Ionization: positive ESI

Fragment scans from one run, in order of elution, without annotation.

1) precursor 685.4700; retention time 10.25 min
86.1008 56
87.1048 8
154.1628 7
183.1230 6
185.1715 10
187.1146 7
199.1860 100
200.1918 8
201.1291 39
215.1106 10
227.1815 55
228.1874 7
229.1244 19
267.2544 6
328.2008 22
342.2155 10
413.2780 7
441.2798 9

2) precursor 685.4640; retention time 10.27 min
86.1002 64
154.1639 11
169.1034 9
183.1206 7
185.1710 10
199.1865 100
201.1296 62
215.1096 15
227.1829 54
228.1851 10
229.1221 21
230.1283 12
245.1950 7
267.2504 12
295.2457 7
328.1977 21
342.2056 7
395.2820 9

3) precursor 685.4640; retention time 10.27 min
72.0865 6
86.1006 63
119.0003 6
154.1669 7
185.1716 13
199.1870 100
200.1911 8
201.1310 52
202.1374 7
215.1082 12
227.1836 51
229.1247 16
245.1888 7
267.2579 7
295.2487 8
296.1933 7
328.1968 24
441.2779 9

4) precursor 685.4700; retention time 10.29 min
72.0837 8
86.1001 53
166.0843 5
183.1190 16
185.1706 6
199.1872 100
200.1888 13
201.1309 39
213.1643 10
215.1096 17
227.1810 46
228.1841 15
229.1267 15
267.2516 13
268.2527 6
281.2252 7
328.1968 26
342.2094 14

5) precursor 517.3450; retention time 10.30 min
77.0435 8
81.0770 12
134.1063 8
165.0705 7
235.1030 7
251.0499 10
258.1234 6
292.9856 14
302.1580 9
307.1028 7
322.2718 7
326.9810 7
338.1206 7
373.2699 12
403.2738 30
404.2726 24
431.0724 13
517.3469 100

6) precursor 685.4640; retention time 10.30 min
86.1002 39
138.0972 11
154.1645 12
169.1006 6
183.1154 12
185.1721 20
199.1866 100
200.1911 15
201.1300 46
227.1840 48
229.1259 10
245.1909 9
246.2009 9
267.2384 17
296.2076 8
328.1968 21
342.2114 11
395.2774 14

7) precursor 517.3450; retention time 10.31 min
84.0494 11
116.0774 7
119.0947 12
121.0988 23
165.0541 16
202.1268 8
265.1010 8
289.1704 7
371.2256 9
373.2727 14
403.2554 12
403.2738 49
404.2732 19
406.1484 11
431.0206 10
485.3165 11
486.3235 10
517.3452 100

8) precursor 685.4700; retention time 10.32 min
86.0999 52
154.1623 11
185.1646 11
199.1871 100
201.1297 27
213.1684 7
215.1052 12
227.1815 67
228.1768 8
229.1264 24
267.2491 8
295.2505 8
297.2041 9
328.1961 23
342.2137 22
395.2782 11
396.2653 11
413.2691 8

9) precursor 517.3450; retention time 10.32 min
86.1014 9
91.0545 7
169.1131 12
187.0805 7
242.1229 7
255.0699 6
263.8803 10
387.3404 7
403.2715 38
404.2815 22
434.2616 5
441.3239 10
473.3571 6
475.3228 4
485.3076 7
487.3253 26
502.1160 10
517.3397 100

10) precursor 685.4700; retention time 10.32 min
86.1008 62
183.1237 13
185.1712 9
187.1191 5
199.1860 100
200.1875 15
201.1298 72
213.1675 12
215.1114 13
227.1835 59
228.1840 7
245.1899 17
256.2072 7
267.2558 16
282.1974 10
328.1948 20
329.1937 5
342.2095 14

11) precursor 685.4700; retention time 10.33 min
72.0847 7
86.1010 56
132.1079 6
154.1639 8
185.1705 23
187.1136 6
199.1866 100
200.1945 9
201.1296 48
215.1111 11
227.1835 54
228.1887 13
229.1248 14
245.1944 15
267.2537 12
295.2498 7
296.2081 9
328.1983 23

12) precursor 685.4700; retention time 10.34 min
86.1003 56
154.1643 14
183.1177 8
185.1712 17
199.1874 100
200.1930 18
201.1288 50
202.1341 7
213.1655 10
215.1106 17
227.1831 68
228.1838 9
229.1226 14
267.2533 8
282.1863 8
296.2004 8
328.1963 25
342.2119 11

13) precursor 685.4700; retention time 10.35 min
86.1006 53
154.1656 12
183.1193 11
185.1705 19
199.1875 100
200.1921 7
201.1297 54
202.1315 5
215.1103 8
227.1822 50
229.1247 14
245.1923 5
296.2063 7
328.1987 15
342.2127 8
441.2779 7

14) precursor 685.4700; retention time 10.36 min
86.1008 62
154.1648 8
183.1210 12
185.1717 16
199.1877 100
200.1910 13
201.1299 51
215.1115 7
227.1825 51
229.1257 17
267.2536 8
295.2497 4
296.2055 9
328.1985 17
342.2103 7
441.2819 5

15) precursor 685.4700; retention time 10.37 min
86.1006 71
154.1658 5
183.1207 6
185.1711 12
199.1859 100
200.1914 15
201.1303 61
213.1646 11
215.1069 11
227.1823 66
229.1264 19
245.1982 8
267.2519 9
296.2121 10
328.1941 19
342.2116 11
395.2838 10
441.2755 7

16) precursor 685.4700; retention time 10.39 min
86.1010 52
154.1653 11
183.1176 9
185.1697 12
199.1872 100
200.1921 13
201.1303 65
213.1681 11
215.1108 6
227.1838 58
228.1851 11
229.1250 13
245.1933 10
296.2118 7
328.1928 14
342.2124 9
395.2755 9
441.2802 7

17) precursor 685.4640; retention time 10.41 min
86.1004 72
154.1622 7
183.1189 10
185.1705 19
199.1871 100
200.1936 9
201.1300 56
213.1685 6
227.1825 52
229.1241 20
245.1968 7
253.2373 6
267.2514 10
295.2467 6
296.2089 6
328.1950 21
342.2083 9
441.2870 6

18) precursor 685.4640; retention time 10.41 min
86.1003 75
87.1027 7
154.1631 8
183.1171 10
185.1702 15
199.1873 100
200.1872 16
201.1299 66
202.1353 5
213.1661 9
215.1120 19
227.1824 66
229.1254 15
245.1940 6
267.2556 7
328.1948 35
342.2083 13
441.2863 5

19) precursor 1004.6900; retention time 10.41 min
84.0473 26
86.1004 100
185.1728 24
199.1890 26
282.1908 35
292.2343 29
296.2047 44
320.2303 42
338.2418 82
356.2556 34
395.2736 46
405.3225 57
423.2818 25
433.3115 71
451.3268 43
546.4030 36
564.4145 28
667.4539 34

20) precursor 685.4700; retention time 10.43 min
86.1003 71
183.1169 14
185.1710 17
187.1156 7
199.1865 100
200.1906 10
201.1298 55
213.1676 8
215.1100 15
227.1823 62
229.1241 23
245.1966 8
253.2317 6
267.2509 11
295.2487 6
328.1956 25
342.2082 9
441.2841 7

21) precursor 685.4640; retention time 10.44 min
86.0999 53
154.1611 10
183.1189 9
185.1721 18
199.1866 100
200.1902 12
201.1308 56
202.1334 7
215.1098 13
227.1819 53
228.1870 5
229.1243 15
245.1923 10
267.2509 5
328.1923 28
329.1918 5
342.2073 7
395.2849 6

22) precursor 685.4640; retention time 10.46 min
72.0852 4
86.1007 60
183.1219 5
185.1687 14
199.1863 100
200.1862 14
201.1285 40
202.1365 11
213.1635 9
215.1056 7
227.1823 38
229.1265 12
245.1943 5
267.2514 7
295.2453 8
328.1965 21
342.2077 12
395.2708 5

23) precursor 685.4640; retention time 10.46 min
86.1004 64
87.1056 7
183.1212 7
185.1713 11
199.1873 100
200.1883 8
201.1288 51
202.1334 7
213.1634 7
215.1077 11
227.1816 54
229.1252 25
245.1971 7
267.2535 10
296.2016 7
328.1964 21
342.2075 8
441.2845 7

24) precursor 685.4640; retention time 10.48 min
86.1004 74
154.1632 10
183.1224 9
185.1700 17
199.1861 100
200.1877 17
201.1303 48
213.1655 8
215.1047 9
227.1816 60
229.1244 24
245.1953 10
253.2361 7
282.1905 7
296.2046 8
328.1969 28
329.2016 7
342.2104 20

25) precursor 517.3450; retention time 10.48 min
95.0882 4
171.0722 5
291.1776 6
307.1282 4
352.2389 5
403.2687 16
404.2728 7
407.1108 4
441.3266 23
441.4766 4
442.3357 10
473.3445 5
474.3483 4
485.3235 22
486.3152 5
486.3401 3
499.3123 8
517.3383 100

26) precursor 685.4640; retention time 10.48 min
72.0867 6
86.1008 67
87.1040 6
154.1646 9
185.1735 15
199.1867 100
200.1857 9
201.1299 35
227.1844 59
228.1871 7
229.1278 11
245.1977 11
267.2480 10
328.1943 26
342.2083 9
396.2624 8
413.2923 6
441.2809 14

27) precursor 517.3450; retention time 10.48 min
91.0588 3
95.0931 3
185.1377 5
228.1468 4
291.1765 3
373.2704 3
390.0769 3
403.2703 5
411.9471 3
441.3214 36
442.3247 9
473.3532 5
475.3784 4
485.3155 31
486.3192 8
487.3320 4
488.3403 4
517.3406 100

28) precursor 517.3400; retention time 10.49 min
85.0274 6
165.0604 5
229.0944 3
231.0927 4
280.1970 3
291.1814 3
392.2752 4
403.2713 12
441.3245 28
442.3259 13
469.3401 3
469.5161 3
473.3524 11
485.3194 21
485.3506 8
486.3213 11
487.3362 3
517.3448 100

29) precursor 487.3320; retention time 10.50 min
109.1078 4
145.1022 11
171.1328 3
202.0822 4
226.1378 3
227.1536 5
227.1948 3
229.9734 4
239.1909 4
253.1827 3
263.1953 4
278.8928 3
374.0979 3
390.0971 4
443.3417 63
444.1728 6
444.3414 28
487.3340 100

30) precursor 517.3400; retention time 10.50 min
135.0441 3
186.0617 2
390.0851 4
403.2603 7
441.3213 33
442.3160 7
444.3396 6
473.3349 4
473.3585 4
474.3542 7
475.3693 4
480.0457 3
485.3170 26
486.3160 11
487.3405 4
499.3535 2
500.3340 3
517.3405 100

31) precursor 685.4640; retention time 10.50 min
86.0999 62
154.1637 8
169.1041 7
183.1171 18
185.1715 25
199.1849 100
200.1898 7
201.1306 49
213.1685 7
227.1807 70
229.1219 14
245.1997 11
253.2341 7
267.2419 12
296.2039 8
328.1986 18
342.2125 9
441.2733 12

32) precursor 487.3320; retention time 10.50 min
82.0825 8
86.0938 5
97.0672 5
151.1532 5
159.1216 6
173.1387 11
181.1871 7
181.8111 8
226.1663 6
229.1260 6
255.0108 6
267.2234 6
292.2230 10
332.3382 5
362.2695 9
443.3392 100
445.3177 5
487.3287 86

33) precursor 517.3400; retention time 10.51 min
79.0591 4
133.1068 4
227.0245 5
344.2435 4
373.2615 6
404.2741 4
406.1145 6
419.1271 4
441.3201 31
442.3370 5
443.3306 4
444.3511 4
474.3654 5
485.3115 24
486.3111 8
487.3221 6
489.3453 3
517.3421 100

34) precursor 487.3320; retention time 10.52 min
69.0700 9
84.0440 6
100.1156 6
102.0557 8
107.0900 6
110.1019 5
199.1528 9
235.1392 9
237.1546 5
283.2261 6
292.9798 8
294.8615 6
295.2204 5
295.2455 6
426.3315 17
443.3412 100
444.3333 33
487.3290 71

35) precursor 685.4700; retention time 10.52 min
86.1006 52
87.1033 9
183.1185 16
185.1735 21
199.1879 100
200.1926 8
201.1308 35
202.1283 9
213.1647 9
215.1102 8
227.1844 48
229.1242 18
245.1849 8
267.2524 6
297.1979 6
328.1952 26
329.1953 11
451.2557 5

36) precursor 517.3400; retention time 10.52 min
117.0415 3
149.0157 3
230.1014 4
246.1137 3
323.2266 3
390.0786 6
406.1106 4
418.1311 4
441.3243 27
442.3217 10
473.3268 6
473.3664 6
485.3136 31
486.3130 9
486.3485 3
487.3333 4
488.3327 3
517.3405 100

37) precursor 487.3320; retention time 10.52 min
84.0458 6
121.1059 4
145.1105 6
157.1084 6
161.1405 4
173.0621 4
185.1385 6
239.1841 4
315.2744 4
390.0959 6
404.1309 5
425.3207 7
428.1085 6
443.3387 77
444.3313 15
445.3421 4
448.1751 8
487.3300 100

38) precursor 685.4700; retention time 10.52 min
86.1004 51
183.1157 10
185.1740 17
199.1889 100
200.1918 8
201.1272 50
227.1816 57
228.1777 10
229.1255 12
245.1937 9
295.2512 6
296.2031 17
328.1960 27
342.2076 16
396.2612 6
441.2806 12
455.2985 10
485.1320 10

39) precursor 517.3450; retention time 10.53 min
107.0456 13
165.0562 10
230.0988 8
306.1204 8
376.2667 8
406.1171 9
418.1282 12
441.3283 24
442.3235 20
458.1555 9
473.3571 39
476.1810 9
480.0312 9
485.3070 54
485.3366 13
486.3128 9
489.3382 12
517.3408 100

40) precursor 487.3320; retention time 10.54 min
91.0611 4
93.0709 4
93.0796 4
184.1434 10
292.2348 4
292.9861 4
304.0964 5
312.1534 4
358.0145 6
373.9097 5
376.0690 6
390.0839 4
417.8365 7
426.3242 5
442.0828 4
443.3353 45
444.3338 8
487.3311 100

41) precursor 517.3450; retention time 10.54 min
177.1060 5
336.2520 9
373.2579 5
390.1078 8
403.2726 23
406.1182 13
407.1194 5
418.1167 14
427.2614 6
441.3161 10
441.3379 6
442.3260 10
458.1463 8
485.3151 27
486.3269 8
487.3274 8
489.3453 8
517.3465 100

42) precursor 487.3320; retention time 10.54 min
93.0786 6
109.1066 6
117.0771 6
145.1067 7
154.0621 6
175.1418 16
212.1025 7
293.0280 11
298.3195 12
299.2413 17
307.2450 6
375.2681 6
387.3159 7
389.1932 16
412.1027 6
443.3430 59
444.3419 40
487.3306 100

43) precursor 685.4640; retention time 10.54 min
86.0995 71
154.1686 16
185.1743 17
191.1324 11
199.1861 100
201.1322 48
202.1346 12
213.1656 12
227.1831 35
228.1877 9
245.1899 10
267.2528 12
296.2050 15
328.1963 25
342.2106 14
343.2216 12
431.1093 10
441.2730 9

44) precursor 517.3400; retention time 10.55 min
91.0571 4
199.1830 4
212.1188 5
292.1800 9
354.1643 4
403.2729 8
406.1240 9
419.1037 4
419.1280 6
441.3195 28
442.3265 8
458.1576 4
459.0392 4
460.0536 4
473.3471 4
485.3139 24
487.3301 9
517.3380 100

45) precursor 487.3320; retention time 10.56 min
84.0517 5
102.0604 6
105.0719 5
157.1064 6
175.0847 5
215.1868 6
239.1832 8
245.1890 6
251.1646 5
282.1959 6
361.2021 6
362.2703 6
374.0871 8
392.2144 6
430.1789 5
443.3233 13
443.3486 14
487.3321 100

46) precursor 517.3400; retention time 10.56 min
173.0799 5
251.0580 5
287.0263 6
293.1963 6
379.2254 9
403.2729 5
406.1194 5
417.1476 6
441.3258 23
442.3220 6
455.3519 5
473.3579 7
475.3587 5
485.3111 42
486.3111 6
487.3243 5
489.3600 7
517.3427 100

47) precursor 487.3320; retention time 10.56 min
77.0363 4
94.0764 4
109.0702 4
145.1065 7
165.0820 6
171.1202 4
222.1373 4
264.9909 13
269.1625 4
279.9506 6
292.9957 5
293.1981 5
323.1316 4
383.1436 8
443.3265 7
443.3603 28
444.3363 8
487.3303 100

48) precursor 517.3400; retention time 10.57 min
86.0970 5
145.1087 6
157.0731 5
170.1228 5
326.9799 7
363.1990 4
373.2884 5
387.3806 5
403.2661 17
418.1202 7
434.1809 7
441.3222 14
442.3295 5
473.3493 16
485.3311 10
485.4798 4
486.3302 12
517.3376 100

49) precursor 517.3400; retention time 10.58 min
107.0883 12
121.1042 12
291.1858 8
292.1853 10
304.1807 8
327.9798 11
373.2616 30
403.2644 11
403.2938 14
406.1075 15
440.2291 12
441.3248 45
444.3382 8
473.3452 19
485.3138 56
486.3220 56
488.1892 9
517.3396 100

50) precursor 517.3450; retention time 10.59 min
79.0553 9
86.1018 13
95.0936 6
201.1278 6
251.0570 7
282.0452 7
326.9765 7
334.0337 10
441.3202 21
442.3301 6
443.3344 17
473.3330 8
473.3568 10
475.3636 7
485.3144 17
486.3227 12
487.3182 10
517.3469 100

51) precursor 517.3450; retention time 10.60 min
86.0979 37
105.0722 6
227.1819 8
251.0529 10
291.9601 7
293.9937 7
325.1920 7
373.2672 7
403.2745 19
406.1319 8
418.1224 10
442.3138 10
443.3184 13
473.3556 13
485.3131 29
487.3311 15
501.3188 7
517.3417 100

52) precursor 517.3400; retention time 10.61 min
84.0479 9
86.1008 34
91.0545 12
133.0983 11
183.1187 11
199.1848 17
201.1285 9
229.1246 13
245.1982 12
281.0579 17
285.1640 9
403.2718 10
404.2650 11
441.3219 21
442.5274 11
473.3469 19
485.3248 8
517.3439 100

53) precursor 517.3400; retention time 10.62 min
86.1006 49
102.0585 13
165.0594 12
199.1873 27
248.9878 12
265.0310 12
281.0473 16
403.2777 12
442.3290 11
443.3437 38
444.3600 18
455.3111 23
456.3363 15
473.3691 11
475.3615 14
476.8162 18
487.3197 13
517.3431 100

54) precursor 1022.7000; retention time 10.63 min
86.1005 48
199.1868 63
201.1301 43
227.1820 90
229.1256 32
245.1938 21
328.1946 57
338.2410 100
342.2112 42
356.2523 97
395.2751 20
441.2826 73
451.3274 50
469.3386 68
470.3438 16
564.4152 15
582.4265 31
685.4641 30

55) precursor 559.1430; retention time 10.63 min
125.1007 1
135.0844 1
177.0968 1
223.1952 1
237.0821 2
263.0923 1
268.9972 1
284.0550 1
322.1957 1
382.9155 2
460.1505 1
467.1587 1
484.2480 1
485.1090 1
499.9608 1
543.4360 1
549.3271 2
559.1456 100

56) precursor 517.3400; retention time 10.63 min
73.0520 37
84.0469 35
86.1012 45
147.0704 45
149.0481 38
199.1844 27
201.1290 22
227.1807 15
233.1435 15
248.9966 18
265.0272 43
267.0033 15
281.0579 100
282.0628 56
326.9673 43
327.9687 15
473.3520 23
517.3444 77

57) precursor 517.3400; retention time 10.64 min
73.0515 19
84.0501 12
86.1015 52
147.0701 78
149.0515 27
183.1208 15
199.1868 34
207.0397 33
209.0179 13
221.0828 13
265.0282 47
281.0575 100
282.0608 21
326.9745 27
327.9751 22
342.2139 14
473.3554 17
517.3443 95

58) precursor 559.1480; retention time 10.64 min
285.0526 1
376.0713 1
559.1433 100

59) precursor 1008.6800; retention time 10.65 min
86.1000 43
185.1716 17
199.1871 52
201.1302 48
227.1828 92
229.1259 39
231.1766 21
328.1964 70
338.2412 93
342.2112 26
356.2516 100
395.2750 23
441.2834 61
451.3279 40
455.3150 19
469.3391 59
582.4261 21
671.4492 33

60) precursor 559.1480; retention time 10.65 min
207.0405 1
209.0351 1
225.0587 1
323.3261 1
559.1461 100
